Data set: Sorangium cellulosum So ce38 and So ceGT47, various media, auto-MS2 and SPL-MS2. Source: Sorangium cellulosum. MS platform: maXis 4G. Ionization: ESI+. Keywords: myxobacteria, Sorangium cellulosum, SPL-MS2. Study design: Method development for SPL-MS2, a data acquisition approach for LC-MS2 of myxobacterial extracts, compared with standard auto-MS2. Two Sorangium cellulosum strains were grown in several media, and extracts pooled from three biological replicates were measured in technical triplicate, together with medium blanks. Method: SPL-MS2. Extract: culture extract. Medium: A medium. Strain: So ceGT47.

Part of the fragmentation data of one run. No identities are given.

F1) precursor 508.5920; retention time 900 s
peak_mz, rel. int.
216.0645, 0.072
336.3264, 0.111
337.3275, 0.063
367.3201, 1.000
368.3242, 0.317
369.3255, 0.067

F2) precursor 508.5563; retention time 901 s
peak_mz, rel. int.
216.0644, 0.040
263.2373, 0.042
336.3244, 0.141
337.3308, 0.063
367.3196, 1.000
368.3234, 0.341
369.3305, 0.043
377.2641, 0.048

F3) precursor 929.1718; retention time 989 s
peak_mz, rel. int.
246.0963, 0.090
380.7215, 0.066
462.2469, 0.062
472.2311, 0.061
474.2462, 0.070
475.2525, 0.067
482.3270, 0.067
552.3265, 0.130
568.3267, 0.189
570.3404, 0.281
571.3422, 0.079
586.3369, 0.263
587.3417, 0.111
636.5328, 0.181
637.5351, 0.081
744.4458, 0.104
786.4964, 0.075
787.4999, 0.068
814.4858, 0.156
815.4906, 0.117
822.5613, 0.109
832.4969, 0.064
892.5714, 0.253
893.5770, 0.147
910.5817, 1.000
911.5848, 0.760
912.5869, 0.230
913.5916, 0.063

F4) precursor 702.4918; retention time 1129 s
peak_mz, rel. int.
207.0324, 0.070
223.0636, 0.258
266.9993, 0.309
281.0505, 0.534
282.0518, 0.143
285.0100, 0.055
297.0811, 0.140
299.0605, 0.068
300.0630, 0.057
334.3117, 0.080
341.0173, 0.318
342.0174, 0.096
343.0154, 0.076
355.0697, 1.000
356.0705, 0.303
357.0666, 0.271
359.0297, 0.069
371.1010, 0.322
372.1014, 0.120
429.0877, 0.355
430.0898, 0.080
431.0865, 0.066
445.1195, 0.071
559.5071, 0.519
560.5099, 0.299
561.5231, 0.097
636.5278, 0.079
637.5342, 0.056

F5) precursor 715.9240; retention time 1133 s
peak_mz, rel. int.
270.2798, 0.068
294.2835, 0.054
304.3000, 0.273
305.3027, 0.087
348.3255, 0.344
349.3257, 0.053
556.5458, 0.453
557.5508, 0.235
558.5505, 0.057
572.5387, 0.121
573.5453, 0.085
574.4992, 0.052
574.5541, 1.000
575.5028, 0.102
575.5560, 0.420
576.5615, 0.165
577.5517, 0.085
578.5615, 0.052
596.8830, 0.047
631.4972, 0.049
636.5312, 0.131
637.5398, 0.077
654.5246, 0.121
664.4827, 0.065
671.4824, 0.047
698.5655, 0.063
700.5209, 0.058

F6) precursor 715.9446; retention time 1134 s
peak_mz, rel. int.
287.2747, 0.064
304.2990, 0.381
305.3034, 0.089
348.3252, 0.230
555.5312, 0.055
556.5436, 0.507
557.5455, 0.180
558.5179, 0.043
559.5071, 0.051
572.5381, 0.062
573.4827, 0.051
573.5419, 0.084
574.5544, 1.000
575.5042, 0.108
575.5561, 0.330
576.5129, 0.045
576.5643, 0.132
577.5482, 0.082
636.5320, 0.120
654.5222, 0.168
666.5378, 0.055
671.4860, 0.051
697.5621, 0.075

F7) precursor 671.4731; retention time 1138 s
peak_mz, rel. int.
229.1453, 0.184
313.2738, 0.196
319.2244, 0.178
335.2175, 0.210
337.2739, 0.414
467.3775, 0.181
529.4582, 0.910
530.4628, 0.255
533.4949, 0.246
636.5301, 0.238
637.5347, 0.156
666.5273, 0.278
669.4696, 1.000

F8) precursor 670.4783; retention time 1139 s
peak_mz, rel. int.
276.2294, 0.222
277.2154, 0.153
311.2922, 0.336
312.2986, 0.198
335.2554, 0.177
337.2682, 0.204
339.2851, 0.153
353.2693, 0.255
354.2755, 0.180
375.2487, 0.207
529.4604, 1.000
530.4634, 0.339
635.4940, 0.168
636.5289, 0.282
649.4901, 0.198
666.5263, 0.243
667.6423, 0.237
670.4731, 0.546

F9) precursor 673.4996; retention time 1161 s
peak_mz, rel. int.
239.2354, 0.065
339.2872, 0.079
385.2934, 0.140
671.4832, 0.241
673.5005, 1.000

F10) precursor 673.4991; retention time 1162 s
peak_mz, rel. int.
426.2463, 0.066
636.5268, 0.047
670.4725, 0.052
671.4838, 0.104
673.4995, 1.000

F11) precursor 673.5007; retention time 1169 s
peak_mz, rel. int.
313.2762, 0.035
335.2182, 0.035
339.2925, 0.030
365.2292, 0.029
671.4834, 0.087
673.5001, 1.000

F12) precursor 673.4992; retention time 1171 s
peak_mz, rel. int.
313.2761, 0.034
319.2252, 0.040
335.2193, 0.080
339.2884, 0.031
615.4970, 0.040
642.5296, 0.054
650.5244, 0.038
668.5442, 0.041
671.4886, 0.079
673.4997, 1.000

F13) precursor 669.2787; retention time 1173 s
peak_mz, rel. int.
229.1430, 0.174
265.2527, 0.165
269.1745, 0.144
277.2160, 0.284
279.2288, 0.128
293.2115, 0.153
313.2742, 0.137
337.2722, 0.327
339.2892, 0.911
340.2951, 0.142
351.2535, 0.261
353.2666, 0.133
367.2456, 0.165
493.3879, 0.291
494.3939, 0.169
519.3707, 0.158
530.4703, 0.140
533.4198, 1.000
534.4219, 0.345
599.4952, 0.146
610.5378, 0.142
615.4995, 0.403
616.5005, 0.194
622.9468, 0.167
636.5309, 0.162
651.8455, 0.158
653.4410, 0.295
654.4423, 0.192

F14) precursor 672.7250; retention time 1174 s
peak_mz, rel. int.
239.2371, 0.568
277.2156, 0.679
313.2733, 0.529
335.2208, 1.000
339.2907, 0.601
351.2562, 0.379
385.2941, 0.830
386.2976, 0.549
391.2420, 0.399
494.3902, 0.353
534.4210, 0.392
653.4387, 0.830
655.4366, 0.333
656.4965, 0.405
669.4668, 0.333
670.4673, 0.719

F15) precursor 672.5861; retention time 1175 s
peak_mz, rel. int.
239.2357, 0.549
335.2200, 0.682
341.3073, 0.387
385.2926, 0.537
391.2458, 0.416
615.4983, 0.312
653.4421, 1.000
654.4421, 0.451
669.4636, 0.451
670.4609, 0.300

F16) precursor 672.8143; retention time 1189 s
peak_mz, rel. int.
227.1247, 0.112
277.2151, 0.077
333.2067, 0.073
339.2897, 0.061
531.4763, 1.000
532.4807, 0.514
533.4819, 0.080

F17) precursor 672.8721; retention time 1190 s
peak_mz, rel. int.
227.1285, 0.071
277.2152, 0.060
278.2194, 0.063
278.2484, 0.067
279.2671, 0.053
306.2770, 0.059
335.2232, 0.059
337.2698, 0.054
341.3033, 0.051
531.4753, 1.000
532.4785, 0.612
533.4820, 0.071

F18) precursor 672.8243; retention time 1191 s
peak_mz, rel. int.
251.2399, 0.064
277.2156, 0.084
278.2475, 0.090
279.2678, 0.057
337.2722, 0.049
367.2263, 0.063
531.4763, 1.000
532.4785, 0.439
533.4811, 0.112
632.4915, 0.061

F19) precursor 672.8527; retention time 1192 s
peak_mz, rel. int.
227.1274, 0.043
278.2484, 0.043
279.2673, 0.058
280.2650, 0.044
335.2194, 0.075
340.2946, 0.044
395.2552, 0.042
438.2841, 0.042
531.4766, 1.000
532.4796, 0.407
533.4838, 0.109
668.5492, 0.048

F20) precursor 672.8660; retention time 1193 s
peak_mz, rel. int.
278.2477, 0.081
279.2703, 0.108
306.2783, 0.047
333.2032, 0.050
531.4753, 1.000
532.4467, 0.051
532.4796, 0.446
533.4835, 0.081

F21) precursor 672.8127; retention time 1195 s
peak_mz, rel. int.
278.2219, 0.047
279.2665, 0.050
306.2768, 0.044
355.2858, 0.053
531.4761, 1.000
532.4789, 0.478
533.4847, 0.073

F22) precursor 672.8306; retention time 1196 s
peak_mz, rel. int.
367.2217, 0.043
531.4761, 1.000
532.4810, 0.365
533.4868, 0.053

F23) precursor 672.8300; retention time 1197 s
peak_mz, rel. int.
235.2068, 0.057
278.2480, 0.078
306.2786, 0.056
355.2861, 0.050
531.4774, 1.000
532.4805, 0.445
533.4878, 0.126
617.5110, 0.049
629.4615, 0.053

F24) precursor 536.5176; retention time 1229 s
peak_mz, rel. int.
207.0319, 0.048
221.0842, 0.154
223.0621, 0.124
281.0504, 1.000
282.0528, 0.193
283.0508, 0.127
299.0613, 0.240
300.0618, 0.080
301.0604, 0.052
326.9654, 0.218
327.9641, 0.048
328.9625, 0.049
341.0181, 0.257
342.0189, 0.049
343.0149, 0.057
344.9748, 0.130
355.0679, 0.074
415.0366, 0.362
416.0360, 0.241
417.0317, 0.110
418.0323, 0.042
503.1053, 0.086
504.0968, 0.044
533.4528, 0.357
534.4581, 0.283

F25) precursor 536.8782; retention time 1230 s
peak_mz, rel. int.
221.0827, 0.125
223.0652, 0.050
281.0510, 1.000
282.0521, 0.230
283.0486, 0.157
284.0490, 0.053
299.0614, 0.300
300.0606, 0.065
301.0594, 0.071
326.9655, 0.209
327.9659, 0.068
328.9644, 0.049
341.0174, 0.164
342.0171, 0.083
344.9738, 0.072
355.0671, 0.046
359.0263, 0.065
415.0349, 0.395
416.0360, 0.101
417.0335, 0.097
503.1056, 0.054
504.1064, 0.052
534.4569, 0.126

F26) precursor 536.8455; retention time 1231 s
peak_mz, rel. int.
147.0669, 0.049
221.0863, 0.087
239.0961, 0.048
281.0510, 1.000
282.0508, 0.295
283.0486, 0.141
299.0611, 0.253
300.0614, 0.080
301.0588, 0.048
326.9658, 0.227
327.9663, 0.096
328.9642, 0.048
341.0184, 0.199
342.0172, 0.103
344.9779, 0.099
415.0354, 0.328
416.0365, 0.155
417.0367, 0.062
503.1042, 0.073
534.4559, 0.049
